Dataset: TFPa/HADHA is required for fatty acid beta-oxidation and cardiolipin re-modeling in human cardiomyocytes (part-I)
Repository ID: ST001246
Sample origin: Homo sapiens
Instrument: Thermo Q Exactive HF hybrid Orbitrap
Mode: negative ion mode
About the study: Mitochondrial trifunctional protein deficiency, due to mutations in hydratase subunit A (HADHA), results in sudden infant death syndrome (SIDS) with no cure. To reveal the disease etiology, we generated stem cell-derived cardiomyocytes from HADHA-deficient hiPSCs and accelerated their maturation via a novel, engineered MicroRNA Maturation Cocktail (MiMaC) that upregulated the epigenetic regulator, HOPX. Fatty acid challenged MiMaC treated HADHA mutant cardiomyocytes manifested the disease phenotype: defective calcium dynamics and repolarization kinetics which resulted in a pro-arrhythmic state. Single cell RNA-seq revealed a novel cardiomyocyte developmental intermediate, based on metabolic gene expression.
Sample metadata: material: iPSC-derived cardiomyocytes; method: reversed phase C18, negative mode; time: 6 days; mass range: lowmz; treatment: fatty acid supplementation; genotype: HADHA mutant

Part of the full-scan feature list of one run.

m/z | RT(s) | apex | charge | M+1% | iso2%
884.6407 | 383 | 3.2e5 | 1 | 50 | -
766.5763 | 383 | 2.7e5 | 1 | 44 | -
156.1442 | 383 | 2.6e5 | - | - | -
655.5632 | 383 | 2.3e5 | - | - | -
152.6402 | 383 | 2.2e5 | - | - | -
721.5412 | 383 | 2.1e5 | - | - | -
156.6370 | 383 | 1.6e5 | - | - | -
681.4883 | 383 | 1.5e5 | - | - | -
678.5407 | 383 | 1.4e5 | - | - | -
156.1480 | 383 | 1.3e5 | - | - | -
529.4627 | 383 | 6.8e5 | - | - | -
118.0399 | 383 | 5.0e5 | - | - | -
609.2849 | 383 | 2.4e5 | 3 | 154 | -
664.5640 | 383 | 2.2e5 | - | - | -
623.2920 | 383 | 2.1e5 | - | - | -
637.5530 | 383 | 1.7e5 | - | - | -
152.6441 | 383 | 1.7e5 | - | - | -
212.0488 | 383 | 1.3e5 | - | - | -
149.8824 | 383 | 1.3e5 | - | - | -
130.0399 | 384 | 3.4e5 | - | - | -
188.9709 | 384 | 1.4e5 | - | - | -
530.4662 | 385 | 3.0e5 | - | - | -
784.5483 | 385 | 2.8e5 | 1 | 31 | -
212.0180 | 386 | 8.1e5 | - | - | -
780.5928 | 386 | 6.6e5 | 1 | 53 | -
141.0001 | 386 | 5.2e5 | - | - | -
832.6453 | 386 | 2.5e5 | 1 | 51 | -
705.5541 | 386 | 1.5e5 | - | - | -
770.5330 | 386 | 1.3e5 | - | - | -
818.6299 | 386 | 1.3e5 | - | - | -
102.9307 | 386 | 1.1e5 | - | - | -
146.9649 | 387 | 3.7e5 | - | - | -
369.2410 | 387 | 3.1e5 | 1 | 11 | -
787.5239 | 387 | 2.0e5 | - | - | -
368.2470 | 387 | 1.9e5 | - | - | -
796.5498 | 387 | 3.0e5 | 1 | 49 | -
786.5208 | 387 | 2.1e5 | - | - | -
813.5405 | 387 | 1.8e5 | - | - | -
810.5646 | 388 | 6.1e5 | 1 | 47 | -
159.9746 | 388 | 4.6e5 | - | - | -
212.1283 | 388 | 6.9e5 | - | - | -
212.0556 | 388 | 2.6e5 | - | - | -
208.3521 | 388 | 1.6e5 | - | - | -
212.1013 | 388 | 1.5e5 | - | - | -
114.9350 | 389 | 1.7e5 | - | - | -
212.0524 | 389 | 1.3e5 | - | - | -
134.8935 | 390 | 2.4e5 | - | - | -
469.4263 | 390 | 1.9e5 | 1 | 22 | -
311.1688 | 390 | 1.4e5 | - | - | -
508.3499 | 390 | 1.2e5 | - | - | -
344.1354 | 390 | 8.4e5 | - | - | -
139.0059 | 390 | 4.0e5 | - | - | -
766.5769 | 390 | 3.7e5 | 1 | 65 | 10
878.5911 | 390 | 2.6e5 | 1 | 61 | -
298.1299 | 390 | 2.3e5 | - | - | -
635.5738 | 390 | 2.2e5 | 1 | 43 | -
493.3588 | 390 | 2.1e5 | 1 | 22 | -
212.9250 | 390 | 2.0e5 | - | - | -
211.2290 | 390 | 1.8e5 | - | - | -
171.0665 | 390 | 1.7e5 | - | - | -
473.2823 | 390 | 1.6e5 | - | - | -
123.0552 | 390 | 1.4e5 | - | - | -
379.2693 | 390 | 1.3e5 | - | - | -
182.1401 | 390 | 1.2e5 | - | - | -
394.2630 | 390 | 4.3e5 | - | - | -
302.0886 | 390 | 3.1e5 | - | - | -
804.5924 | 390 | 2.7e5 | 1 | 55 | -
507.3746 | 390 | 2.1e5 | 1 | 21 | -
612.5578 | 390 | 2.1e5 | 1 | 23 | -
626.5743 | 390 | 1.9e5 | 1 | 37 | -
625.5815 | 390 | 1.5e5 | - | - | -
864.5746 | 390 | 1.5e5 | 1 | 52 | -
465.3255 | 390 | 1.2e5 | - | - | -
621.5581 | 390 | 1.1e5 | - | - | -
563.3990 | 391 | 1.2e5 | - | - | -
778.5756 | 391 | 5.0e5 | 1 | 52 | -
822.6031 | 391 | 1.9e5 | 1 | 66 | -
420.3229 | 391 | 1.5e5 | - | - | -
253.2171 | 391 | 1.3e5 | - | - | -
113.0596 | 391 | 1.1e5 | - | - | -
704.5607 | 392 | 6.9e5 | 1 | 43 | -
939.6800 | 392 | 4.3e5 | 1 | 60 | -
847.6445 | 392 | 3.7e5 | - | - | -
288.0308 | 392 | 2.9e5 | - | - | -
294.1794 | 392 | 1.7e5 | - | - | -
383.1745 | 392 | 1.7e5 | - | - | -
282.2520 | 392 | 1.6e5 | - | - | -
345.1374 | 392 | 1.6e5 | - | - | -
121.0283 | 392 | 1.4e5 | - | - | -
416.2842 | 392 | 1.4e5 | - | - | -
434.3385 | 392 | 1.3e5 | - | - | -
605.4470 | 392 | 1.3e5 | - | - | -
925.6644 | 392 | 1.2e5 | - | - | -
255.0727 | 392 | 1.2e5 | - | - | -
256.0830 | 392 | 1.1e5 | - | - | -
171.1381 | 392 | 1.1e5 | - | - | -
128.0342 | 392 | 1.1e5 | - | - | -
859.6835 | 392 | 6.2e5 | 1 | 27 | -
953.6948 | 392 | 3.0e5 | - | - | -
874.7088 | 392 | 3.0e5 | - | - | -
